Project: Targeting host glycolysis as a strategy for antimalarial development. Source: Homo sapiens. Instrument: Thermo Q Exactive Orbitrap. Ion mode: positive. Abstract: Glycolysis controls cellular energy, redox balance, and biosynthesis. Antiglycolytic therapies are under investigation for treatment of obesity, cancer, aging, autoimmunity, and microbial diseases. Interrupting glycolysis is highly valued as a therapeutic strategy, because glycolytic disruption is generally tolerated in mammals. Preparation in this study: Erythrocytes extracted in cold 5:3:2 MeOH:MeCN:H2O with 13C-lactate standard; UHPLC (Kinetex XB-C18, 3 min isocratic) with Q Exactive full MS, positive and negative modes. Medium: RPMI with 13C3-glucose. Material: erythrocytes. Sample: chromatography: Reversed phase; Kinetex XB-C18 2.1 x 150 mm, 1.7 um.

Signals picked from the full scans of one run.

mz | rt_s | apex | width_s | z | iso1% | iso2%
185.032 | 70 | 5.8e6 | 3 | - | - | -
240.104 | 70 | 5.0e6 | 3 | - | - | -
371.159 | 70 | 3.1e6 | 3 | - | - | -
753.259 | 70 | 3.0e6 | 3 | - | - | -
296.066 | 70 | 3.0e6 | 3 | - | - | -
114.067 | 70 | 2.7e6 | 2 | - | - | -
407.157 | 70 | 1.7e6 | 3 | - | - | -
530.115 | 70 | 1.3e6 | 3 | - | - | -
113.964 | 70 | 1.2e6 | 4 | - | - | -
99.093 | 70 | 1.2e6 | 3 | - | - | -
185.128 | 70 | 1.1e6 | 3 | - | - | -
293.026 | 70 | 1.1e6 | 4 | - | - | -
371.196 | 70 | 1.0e6 | 3 | - | - | -
184.094 | 70 | 9.7e5 | 2 | - | - | -
88.040 | 70 | 9.2e5 | 2 | - | - | -
152.038 | 70 | 9.2e5 | 3 | - | - | -
171.017 | 70 | 6.2e5 | 3 | - | - | -
292.017 | 70 | 5.8e5 | 3 | - | - | -
141.959 | 70 | 4.8e5 | 3 | - | - | -
186.956 | 70 | 4.5e5 | 3 | - | - | -
88.077 | 70 | 4.0e5 | 3 | - | - | -
147.076 | 71 | 8.3e7 | 3 | 1 | 6 | -
130.050 | 71 | 5.7e7 | 3 | 1 | 5 | -
79.022 | 71 | 3.7e7 | 3 | - | - | -
120.066 | 71 | 8.9e6 | 3 | - | - | -
133.061 | 71 | 7.5e6 | 3 | 1 | 5 | -
84.045 | 71 | 7.5e6 | 3 | - | - | -
106.050 | 71 | 5.9e6 | 3 | - | - | -
176.103 | 71 | 5.2e6 | 3 | - | - | -
169.058 | 71 | 4.8e6 | 3 | 1 | 5 | -
258.110 | 71 | 4.6e6 | 3 | - | - | -
159.077 | 71 | 4.4e6 | 3 | - | - | -
76.040 | 71 | 3.2e6 | 3 | - | - | -
102.056 | 71 | 2.5e6 | 3 | - | - | -
149.023 | 71 | 2.3e6 | 3 | - | - | -
101.072 | 71 | 1.8e6 | 3 | - | - | -
230.114 | 71 | 1.7e6 | 3 | - | - | -
280.092 | 71 | 1.6e6 | 3 | - | - | -
184.073 | 71 | 1.5e6 | 3 | - | - | -
370.164 | 71 | 1.3e6 | 3 | - | - | -
214.059 | 71 | 1.2e6 | 3 | - | - | -
198.085 | 71 | 1.0e6 | 3 | - | - | -
531.123 | 71 | 9.9e5 | 3 | - | - | -
87.056 | 71 | 9.5e5 | 3 | - | - | -
151.048 | 71 | 9.3e5 | 3 | - | - | -
115.087 | 71 | 7.6e5 | 6 | - | - | -
279.159 | 71 | 7.1e5 | 3 | - | - | -
155.043 | 71 | 6.9e5 | 3 | - | - | -
148.074 | 71 | 6.3e5 | 3 | - | - | -
99.513 | 71 | 5.7e5 | 4 | - | - | -
344.149 | 71 | 5.5e5 | 3 | - | - | -
152.032 | 71 | 5.3e5 | 3 | - | - | -
457.169 | 71 | 4.7e5 | 3 | - | - | -
98.513 | 71 | 4.7e5 | 3 | - | - | -
533.124 | 71 | 4.3e5 | 3 | - | - | -
118.087 | 71 | 2.2e8 | 3 | 1 | 0 | 1
206.063 | 71 | 5.9e7 | 3 | - | - | -
203.053 | 71 | 5.3e7 | 3 | - | - | -
156.042 | 71 | 4.3e7 | 3 | 1 | 6 | -
140.068 | 71 | 2.6e7 | 3 | 1 | 6 | -
222.037 | 71 | 2.0e7 | 3 | - | - | -
219.027 | 71 | 1.8e7 | 3 | - | - | -
129.066 | 71 | 1.6e7 | 3 | - | - | -
146.118 | 71 | 1.5e7 | 3 | 1 | 8 | -
90.056 | 71 | 1.3e7 | 3 | 1 | 3 | -
119.090 | 71 | 1.3e7 | 3 | 1 | 10 | -
131.118 | 71 | 8.0e6 | 15 | 1 | 7 | -
74.061 | 71 | 7.1e6 | 3 | - | - | -
386.126 | 71 | 4.9e6 | 3 | - | - | -
114.067 | 71 | 4.0e6 | 2 | - | - | -
160.097 | 71 | 2.9e6 | 3 | - | - | -
242.642 | 71 | 2.3e6 | 4 | 2 | 20 | -
154.059 | 71 | 2.3e6 | 3 | - | - | -
441.151 | 71 | 2.0e6 | 3 | - | - | -
136.048 | 71 | 1.9e6 | 3 | - | - | -
83.061 | 71 | 1.7e6 | 3 | - | - | -
126.022 | 71 | 1.7e6 | 3 | - | - | -
113.108 | 71 | 1.5e6 | 4 | - | - | -
104.071 | 71 | 1.1e6 | 5 | - | - | -
86.061 | 71 | 9.8e5 | 4 | - | - | -
191.103 | 71 | 9.3e5 | 3 | - | - | -
148.004 | 71 | 8.9e5 | 3 | - | - | -
85.029 | 71 | 8.1e5 | 3 | - | - | -
163.978 | 71 | 6.9e5 | 3 | - | - | -
472.081 | 71 | 4.6e5 | 3 | - | - | -
113.071 | 71 | 4.4e5 | 4 | - | - | -
166.053 | 71 | 4.3e5 | 2 | - | - | -
132.077 | 72 | 4.4e8 | 3 | 1 | 4 | -
116.071 | 72 | 6.2e7 | 3 | 1 | 6 | -
170.033 | 72 | 6.5e6 | 3 | - | - | -
133.074 | 72 | 4.5e6 | 3 | - | - | -
70.066 | 72 | 4.3e6 | 3 | - | - | -
249.156 | 72 | 2.2e6 | 3 | - | - | -
244.079 | 72 | 2.1e6 | 3 | - | - | -
370.176 | 72 | 2.2e6 | 4 | - | - | -
260.053 | 72 | 2.2e6 | 3 | - | - | -
132.102 | 73 | 3.3e8 | 2 | 1 | 7 | -
101.004 | 73 | 1.8e8 | 2 | 1 | 2 | 4
86.097 | 73 | 9.9e7 | 2 | 1 | 6 | -
204.123 | 73 | 5.2e7 | 3 | 1 | 10 | -
182.081 | 73 | 3.7e7 | 2 | 1 | 10 | 4
150.058 | 73 | 3.0e7 | 2 | 1 | 5 | 6
160.133 | 73 | 2.4e7 | 2 | 1 | 7 | -
116.977 | 73 | 2.3e7 | 6 | - | - | -
144.102 | 73 | 2.0e7 | 2 | 1 | 7 | -
241.155 | 73 | 1.9e7 | 2 | 1 | 14 | -
72.082 | 73 | 1.8e7 | 2 | - | - | -
230.096 | 73 | 1.5e7 | 2 | 1 | 10 | 4
179.017 | 73 | 1.5e7 | 6 | 1 | 5 | 10
136.076 | 73 | 1.4e7 | 2 | - | - | -
218.139 | 73 | 1.3e7 | 2 | - | - | -
120.081 | 73 | 1.2e7 | 2 | 1 | 11 | -
229.155 | 73 | 1.1e7 | 2 | 1 | 11 | -
144.988 | 73 | 9.9e6 | 3 | - | - | -
366.179 | 73 | 9.7e6 | 4 | 3 | 46 | -
192.160 | 73 | 9.5e6 | 2 | - | - | -
366.346 | 73 | 8.7e6 | 4 | - | - | -
165.055 | 73 | 8.0e6 | 2 | - | - | -
210.116 | 73 | 7.5e6 | 2 | - | - | -
133.032 | 73 | 6.9e6 | 2 | - | - | -
375.224 | 73 | 6.8e6 | 2 | - | - | -
137.046 | 73 | 6.2e6 | 2 | - | - | -
366.012 | 73 | 5.6e6 | 4 | - | - | -
123.044 | 73 | 5.1e6 | 2 | - | - | -
182.058 | 73 | 5.0e6 | 2 | - | - | -
203.139 | 73 | 4.3e6 | 2 | - | - | -
134.027 | 73 | 4.0e6 | 2 | - | - | -
439.012 | 73 | 3.5e6 | 3 | - | - | -
249.243 | 73 | 3.5e6 | 2 | - | - | -
124.059 | 73 | 3.3e6 | 3 | - | - | -
779.429 | 73 | 3.2e6 | 3 | - | - | -
246.091 | 73 | 3.0e6 | 3 | - | - | -
147.044 | 73 | 3.0e6 | 2 | - | - | -
186.113 | 73 | 2.9e6 | 3 | - | - | -
104.053 | 73 | 2.8e6 | 2 | - | - | -
262.128 | 73 | 2.7e6 | 3 | - | - | -
153.139 | 73 | 2.7e6 | 2 | - | - | -
186.106 | 73 | 2.5e6 | 2 | - | - | -
857.169 | 73 | 2.4e6 | 3 | 2 | 67 | -
215.139 | 73 | 2.3e6 | 2 | - | - | -
249.494 | 73 | 2.2e6 | 2 | - | - | -
205.119 | 73 | 2.0e6 | 2 | - | - | -
119.050 | 73 | 2.0e6 | 2 | - | - | -
268.052 | 73 | 2.0e6 | 2 | - | - | -
118.976 | 73 | 1.8e6 | 5 | - | - | -
188.128 | 73 | 1.8e6 | 3 | - | - | -
779.245 | 73 | 1.4e6 | 3 | - | - | -
102.003 | 73 | 1.4e6 | 5 | - | - | -
214.141 | 73 | 1.4e6 | 2 | - | - | -
175.108 | 73 | 1.3e6 | 2 | - | - | -
379.181 | 73 | 1.3e6 | 2 | - | - | -
118.973 | 73 | 1.2e6 | 6 | - | - | -
464.767 | 73 | 1.1e6 | 2 | - | - | -
314.155 | 73 | 1.1e6 | 2 | - | - | -
219.134 | 73 | 1.1e6 | 2 | - | - | -
174.149 | 73 | 1.1e6 | 3 | - | - | -
247.129 | 73 | 9.8e5 | 2 | - | - | -
379.014 | 73 | 9.1e5 | 2 | 3 | 88 | -
444.812 | 73 | 9.1e5 | 3 | - | - | -
189.123 | 73 | 8.6e5 | 2 | - | - | -
154.993 | 73 | 7.0e5 | 4 | - | - | -
548.514 | 73 | 6.8e5 | 6 | - | - | -
548.765 | 73 | 6.7e5 | 3 | - | - | -
176.128 | 73 | 6.3e5 | 3 | - | - | -
166.086 | 74 | 1.3e7 | 5 | 1 | 13 | -
779.519 | 74 | 5.8e6 | 3 | - | - | -
714.643 | 74 | 5.8e6 | 2 | - | - | -
714.559 | 74 | 5.2e6 | 2 | 3 | 72 | -
779.610 | 74 | 5.1e6 | 2 | - | - | -
714.727 | 74 | 4.9e6 | 3 | - | - | -
714.810 | 74 | 4.6e6 | 3 | - | - | -
439.213 | 74 | 4.5e6 | 4 | - | - | -
779.700 | 74 | 4.3e6 | 2 | - | - | -
439.414 | 74 | 3.8e6 | 3 | - | - | -
300.278 | 74 | 3.6e6 | 4 | 2 | 39 | -
857.470 | 74 | 2.9e6 | 3 | - | - | -
857.269 | 74 | 2.9e6 | 3 | - | - | -
857.571 | 74 | 2.8e6 | 3 | - | - | -
857.371 | 74 | 2.6e6 | 3 | - | - | -
507.354 | 74 | 2.4e6 | 2 | - | - | -
714.977 | 74 | 2.2e6 | 3 | - | - | -
439.614 | 74 | 1.9e6 | 4 | - | - | -
714.392 | 74 | 1.6e6 | 2 | - | - | -
366.680 | 74 | 1.4e6 | 3 | - | - | -
857.771 | 74 | 1.3e6 | 3 | - | - | -
659.670 | 74 | 1.3e6 | 3 | - | - | -
142.030 | 74 | 1.0e6 | 4 | - | - | -
319.304 | 74 | 9.0e5 | 2 | - | - | -
363.836 | 74 | 8.9e5 | 2 | - | - | -
246.145 | 74 | 8.6e5 | 4 | - | - | -
444.611 | 74 | 7.3e5 | 2 | - | - | -
291.471 | 74 | 5.3e5 | 4 | - | - | -
79.019 | 74 | 1.1e7 | 3 | - | - | -
81.026 | 74 | 9.4e6 | 3 | - | - | -
79.016 | 74 | 2.7e6 | 13 | - | - | -
779.336 | 74 | 2.3e6 | 3 | - | - | -
659.902 | 74 | 1.5e6 | 3 | - | - | -
659.748 | 74 | 1.1e6 | 3 | - | - | -
137.503 | 74 | 5.5e5 | 3 | - | - | -
157.026 | 74 | 5.4e5 | 9 | - | - | -
313.868 | 74 | 4.7e5 | 4 | - | - | -
414.215 | 75 | 1.6e7 | 8 | 1 | 20 | 6
158.035 | 75 | 3.8e6 | 21 | - | - | -
149.064 | 75 | 1.7e6 | 3 | - | - | -
138.018 | 75 | 1.3e6 | 11 | - | - | -
159.040 | 75 | 1.0e6 | 19 | - | - | -
287.162 | 75 | 7.4e5 | 11 | - | - | -
439.815 | 75 | 6.0e5 | 5 | - | - | -
157.046 | 75 | 6.0e5 | 6 | - | - | -
454.273 | 75 | 4.5e5 | 6 | - | - | -
120.048 | 76 | 2.9e6 | 12 | - | - | -
225.010 | 76 | 8.3e5 | 9 | - | - | -
225.030 | 76 | 8.2e5 | 7 | - | - | -
386.159 | 76 | 7.0e5 | 7 | - | - | -
370.031 | 76 | 5.7e5 | 9 | - | - | -
149.526 | 76 | 5.0e5 | 9 | - | - | -
144.081 | 76 | 4.5e5 | 6 | - | - | -
165.003 | 76 | 4.5e5 | 3 | - | - | -
81.018 | 76 | 2.1e8 | 4 | - | - | -
134.045 | 76 | 1.1e7 | 2 | - | - | -
188.071 | 76 | 9.6e6 | 8 | 1 | 13 | -
398.241 | 76 | 6.1e6 | 7 | 1 | 19 | -
79.014 | 76 | 2.5e6 | 4 | - | - | -
773.493 | 76 | 1.5e6 | 7 | 1 | 48 | -
285.100 | 76 | 1.1e6 | 5 | - | - | -
146.060 | 76 | 7.6e5 | 7 | - | - | -
242.061 | 76 | 5.9e5 | 4 | - | - | -
241.111 | 76 | 4.6e5 | 4 | - | - | -
157.035 | 77 | 2.2e8 | 21 | 1 | 5 | -
376.259 | 77 | 1.1e7 | 9 | - | - | -
205.097 | 77 | 5.5e6 | 8 | 1 | 11 | -
789.467 | 77 | 3.2e6 | 8 | 1 | 52 | 17
394.290 | 77 | 1.1e6 | 7 | - | - | -
168.020 | 77 | 8.3e5 | 6 | - | - | -
79.044 | 77 | 7.9e5 | 12 | - | - | -
79.000 | 77 | 7.8e5 | 7 | - | - | -
246.614 | 77 | 5.6e5 | 7 | - | - | -
78.989 | 77 | 5.5e5 | 7 | - | - | -
79.060 | 77 | 5.0e5 | 7 | - | - | -
78.992 | 77 | 4.5e5 | 12 | - | - | -
217.044 | 77 | 4.5e5 | 6 | - | - | -
295.026 | 77 | 4.1e5 | 7 | - | - | -
79.030 | 77 | 3.3e6 | 2 | - | - | -
79.009 | 77 | 1.3e6 | 11 | - | - | -
79.041 | 77 | 1.3e6 | 6 | - | - | -
65.994 | 77 | 1.2e6 | 28 | - | - | -
79.007 | 77 | 7.1e5 | 7 | - | - | -
311.996 | 77 | 6.4e5 | 6 | - | - | -
192.962 | 77 | 5.8e5 | 4 | - | - | -
80.021 | 78 | 3.7e7 | 6 | - | - | -
393.020 | 78 | 4.4e6 | 6 | 1 | 6 | 5
390.010 | 78 | 3.5e6 | 6 | 1 | 12 | -
269.968 | 78 | 2.4e6 | 6 | - | - | -
193.961 | 78 | 1.5e6 | 4 | - | - | -
189.532 | 78 | 1.3e6 | 5 | - | - | -
191.954 | 78 | 1.3e6 | 6 | - | - | -
315.006 | 78 | 8.2e5 | 5 | - | - | -
186.944 | 78 | 5.7e5 | 14 | - | - | -
176.989 | 78 | 4.9e5 | 4 | - | - | -
194.962 | 78 | 4.7e5 | 4 | - | - | -
148.060 | 79 | 3.7e7 | 7 | 1 | 6 | 1
271.974 | 79 | 1.9e6 | 6 | 1 | 8 | -
523.313 | 79 | 9.5e5 | 7 | 1 | 42 | -
147.005 | 79 | 7.8e5 | 6 | - | - | -
240.556 | 79 | 5.7e5 | 7 | - | - | -
127.980 | 79 | 5.7e5 | 7 | - | - | -
254.600 | 79 | 4.6e5 | 5 | - | - | -
93.038 | 79 | 3.9e5 | 4 | - | - | -
79.022 | 79 | 4.3e9 | 5 | 1 | 2 | 5
393.286 | 79 | 4.8e6 | 7 | - | - | -
146.007 | 79 | 4.2e6 | 13 | - | - | -
247.144 | 79 | 3.7e6 | 6 | 1 | 18 | -
377.263 | 79 | 2.4e6 | 9 | 1 | 8 | -
165.501 | 79 | 1.7e6 | 8 | - | - | -
157.028 | 79 | 1.6e6 | 11 | - | - | -
166.502 | 79 | 1.6e6 | 6 | - | - | -
167.499 | 79 | 1.4e6 | 6 | - | - | -
97.995 | 79 | 1.3e6 | 14 | - | - | -
105.981 | 79 | 9.6e5 | 8 | - | - | -
118.508 | 79 | 8.8e5 | 4 | - | - | -
146.487 | 79 | 6.7e5 | 10 | - | - | -
213.142 | 79 | 6.2e5 | 8 | - | - | -
158.513 | 79 | 5.7e5 | 11 | - | - | -
261.110 | 79 | 5.4e5 | 10 | - | - | -
285.983 | 79 | 4.6e5 | 4 | - | - | -
134.045 | 80 | 5.4e7 | 5 | 1 | 4 | 1
137.002 | 80 | 2.3e7 | 14 | - | - | -
159.031 | 80 | 2.1e7 | 21 | 1 | 5 | 2
145.988 | 80 | 7.5e6 | 13 | - | - | -
88.040 | 80 | 7.5e6 | 5 | - | - | -
116.035 | 80 | 5.1e6 | 6 | - | - | -
176.009 | 80 | 4.5e6 | 13 | - | - | -
146.986 | 80 | 3.8e6 | 6 | - | - | -
473.120 | 80 | 2.9e6 | 7 | 1 | 14 | -
74.025 | 80 | 2.5e6 | 6 | - | - | -
157.515 | 80 | 2.4e6 | 8 | - | - | -
184.995 | 80 | 2.3e6 | 12 | - | - | -
144.489 | 80 | 2.3e6 | 11 | - | - | -
143.990 | 80 | 1.8e6 | 11 | - | - | -
137.504 | 80 | 1.5e6 | 12 | - | - | -
509.297 | 80 | 1.5e6 | 3 | - | - | -
129.013 | 80 | 1.4e6 | 11 | - | - | -
252.108 | 80 | 1.0e6 | 6 | - | - | -
212.059 | 80 | 7.8e5 | 5 | - | - | -
112.051 | 80 | 7.7e5 | 6 | - | - | -
168.485 | 80 | 7.6e5 | 13 | - | - | -
138.998 | 80 | 6.3e5 | 3 | - | - | -
421.317 | 80 | 5.9e5 | 7 | - | - | -
127.513 | 80 | 5.0e5 | 3 | - | - | -
428.098 | 80 | 4.8e5 | 6 | - | - | -
140.010 | 80 | 4.8e5 | 6 | - | - | -
186.991 | 80 | 4.5e5 | 6 | - | - | -
146.490 | 80 | 4.3e5 | 9 | - | - | -
144.988 | 81 | 2.6e7 | 11 | - | - | -
160.497 | 81 | 3.9e6 | 7 | - | - | -
185.993 | 81 | 1.4e6 | 12 | - | - | -
164.967 | 81 | 1.2e6 | 8 | - | - | -
215.958 | 81 | 1.2e6 | 13 | - | - | -
145.487 | 81 | 1.1e6 | 3 | - | - | -
176.975 | 81 | 7.9e5 | 11 | - | - | -
289.974 | 81 | 5.7e5 | 7 | - | - | -
297.963 | 81 | 5.5e5 | 6 | - | - | -
273.999 | 81 | 4.8e5 | 3 | - | - | -
145.986 | 81 | 3.2e6 | 10 | - | - | -
191.978 | 81 | 1.7e6 | 7 | - | - | -
219.973 | 81 | 6.0e5 | 8 | - | - | -
265.978 | 81 | 5.1e5 | 5 | - | - | -
277.906 | 81 | 4.0e5 | 4 | - | - | -
250.006 | 81 | 3.9e5 | 4 | - | - | -
79.022 | 82 | 4.2e9 | 4 | - | - | -
157.042 | 82 | 1.4e6 | 21 | - | - | -
145.490 | 82 | 1.1e6 | 14 | - | - | -
78.014 | 82 | 9.7e5 | 17 | - | - | -
137.476 | 82 | 6.2e5 | 4 | - | - | -
132.102 | 82 | 9.1e6 | 4 | - | - | -
167.487 | 82 | 6.7e6 | 12 | - | - | -
146.986 | 82 | 4.2e6 | 5 | - | - | -
138.000 | 82 | 3.4e6 | 13 | - | - | -
427.095 | 82 | 3.1e6 | 5 | - | - | -
154.993 | 82 | 2.1e6 | 7 | - | - | -
342.984 | 82 | 1.3e6 | 6 | - | - | -
177.007 | 82 | 1.1e6 | 7 | - | - | -
246.931 | 82 | 7.0e5 | 6 | - | - | -
147.984 | 82 | 6.7e5 | 6 | - | - | -
264.968 | 82 | 6.4e5 | 12 | - | - | -
167.988 | 82 | 5.8e5 | 4 | - | - | -
166.489 | 82 | 5.1e5 | 6 | - | - | -
328.019 | 82 | 4.9e5 | 4 | - | - | -
191.066 | 82 | 4.9e5 | 6 | - | - | -
129.490 | 82 | 4.9e5 | 5 | - | - | -
182.978 | 82 | 4.7e5 | 8 | - | - | -
176.510 | 82 | 4.0e5 | 10 | - | - | -
287.978 | 83 | 6.5e6 | 10 | 1 | 3 | -
150.951 | 83 | 6.1e6 | 12 | - | - | -
153.489 | 83 | 4.5e6 | 11 | - | - | -
209.964 | 83 | 3.5e6 | 11 | - | - | -
213.963 | 83 | 2.0e6 | 13 | - | - | -
228.965 | 83 | 1.6e6 | 13 | - | - | -
154.487 | 83 | 1.3e6 | 10 | - | - | -
259.983 | 83 | 1.1e6 | 7 | - | - | -
126.494 | 83 | 1.0e6 | 6 | - | - | -
155.991 | 83 | 8.8e5 | 13 | - | - | -
152.952 | 83 | 8.1e5 | 18 | - | - | -
134.956 | 83 | 7.1e5 | 11 | - | - | -
254.964 | 83 | 6.8e5 | 7 | - | - | -
230.960 | 83 | 6.1e5 | 9 | - | - | -
148.992 | 83 | 5.2e5 | 11 | - | - | -
136.972 | 83 | 5.1e5 | 10 | - | - | -
130.159 | 83 | 4.5e5 | 4 | - | - | -
208.980 | 83 | 4.4e5 | 7 | - | - | -
161.495 | 83 | 4.3e5 | 8 | - | - | -
81.018 | 84 | 1.9e8 | 6 | - | - | -
256.960 | 84 | 9.0e6 | 15 | 1 | 5 | 5
113.964 | 84 | 1.6e6 | 14 | - | - | -
83.017 | 84 | 9.5e5 | 23 | - | - | -
230.966 | 84 | 5.3e5 | 4 | - | - | -
274.103 | 84 | 4.9e5 | 3 | - | - | -
134.920 | 84 | 4.3e5 | 7 | - | - | -
178.971 | 84 | 4.1e5 | 9 | - | - | -
157.029 | 84 | 1.3e6 | 17 | - | - | -
242.983 | 84 | 5.4e5 | 7 | - | - | -
197.946 | 84 | 5.0e5 | 8 | - | - | -
79.022 | 85 | 3.5e9 | 2 | - | - | -
101.072 | 85 | 8.7e5 | 3 | - | - | -
76.040 | 85 | 6.6e5 | 2 | - | - | -
259.939 | 85 | 4.4e5 | 7 | - | - | -
148.956 | 85 | 4.1e5 | 8 | - | - | -
88.077 | 86 | 1.0e6 | 5 | - | - | -
152.947 | 86 | 3.9e5 | 6 | - | - | -
79.022 | 86 | 3.8e9 | 9 | - | - | -
258.961 | 86 | 2.8e6 | 22 | - | - | -
178.946 | 86 | 2.3e6 | 20 | - | - | -
260.956 | 86 | 1.3e6 | 21 | - | - | -
81.020 | 86 | 1.2e6 | 4 | - | - | -
406.005 | 86 | 8.2e5 | 6 | - | - | -
196.957 | 86 | 5.7e5 | 16 | - | - | -
255.963 | 86 | 5.2e5 | 8 | - | - | -
167.988 | 86 | 4.9e5 | 3 | - | - | -
212.955 | 86 | 4.3e5 | 8 | - | - | -
101.004 | 87 | 2.7e7 | 4 | - | - | -
